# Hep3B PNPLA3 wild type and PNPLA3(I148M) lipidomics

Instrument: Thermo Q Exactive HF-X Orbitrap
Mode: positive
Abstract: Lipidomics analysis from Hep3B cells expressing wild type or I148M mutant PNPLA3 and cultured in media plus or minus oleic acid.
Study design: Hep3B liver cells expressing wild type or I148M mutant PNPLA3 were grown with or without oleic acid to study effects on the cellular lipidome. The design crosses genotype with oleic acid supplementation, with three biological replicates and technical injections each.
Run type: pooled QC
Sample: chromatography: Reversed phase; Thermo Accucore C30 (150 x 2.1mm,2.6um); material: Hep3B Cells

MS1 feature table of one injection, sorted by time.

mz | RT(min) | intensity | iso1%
1000.9008 | 15.24 | 8.9e5 | 55
214.3884 | 15.24 | 6.5e5 | -
790.5563 | 15.24 | 6.1e5 | 55
972.7340 | 15.25 | 3.8e6 | 57
361.2733 | 15.25 | 2.7e6 | 24
1283.1114 | 15.25 | 2.2e6 | 93
711.5134 | 15.25 | 1.4e6 | 56
287.2366 | 15.25 | 1.1e6 | -
627.5319 | 15.25 | 1.1e6 | 38
770.6500 | 15.25 | 1.0e6 | 51
704.5574 | 15.25 | 6.4e5 | -
798.6000 | 15.27 | 6.8e6 | 56
1288.0647 | 15.27 | 4.5e6 | 97
846.6370 | 15.27 | 2.0e6 | 55
540.4466 | 15.27 | 1.2e6 | -
644.4940 | 15.27 | 1.1e6 | -
269.2261 | 15.27 | 6.7e5 | -
683.5007 | 15.28 | 6.9e6 | 50
824.6151 | 15.28 | 6.6e6 | 54
803.6346 | 15.28 | 4.0e6 | -
274.2737 | 15.28 | 2.9e6 | -
836.6152 | 15.28 | 2.1e6 | 55
806.6057 | 15.28 | 1.3e6 | 41
890.6623 | 15.28 | 1.0e6 | 61
311.2577 | 15.28 | 8.0e5 | -
892.6772 | 15.28 | 6.8e5 | 58
1313.0683 | 15.28 | 6.3e5 | 63
826.6790 | 15.30 | 3.7e6 | 50
730.5740 | 15.30 | 3.4e6 | 46
552.5712 | 15.30 | 2.8e6 | 43
1262.0479 | 15.30 | 5.8e5 | 97
808.6656 | 15.31 | 1.3e6 | 50
828.6469 | 15.33 | 2.9e6 | 50
688.5869 | 15.33 | 2.6e6 | 44
988.7293 | 15.33 | 6.5e5 | 78
693.5430 | 15.34 | 2.1e6 | 42
825.6863 | 15.34 | 2.0e6 | -
709.5175 | 15.34 | 7.7e5 | 44
822.5997 | 15.37 | 1.0e6 | 58
747.6622 | 15.37 | 5.8e5 | -
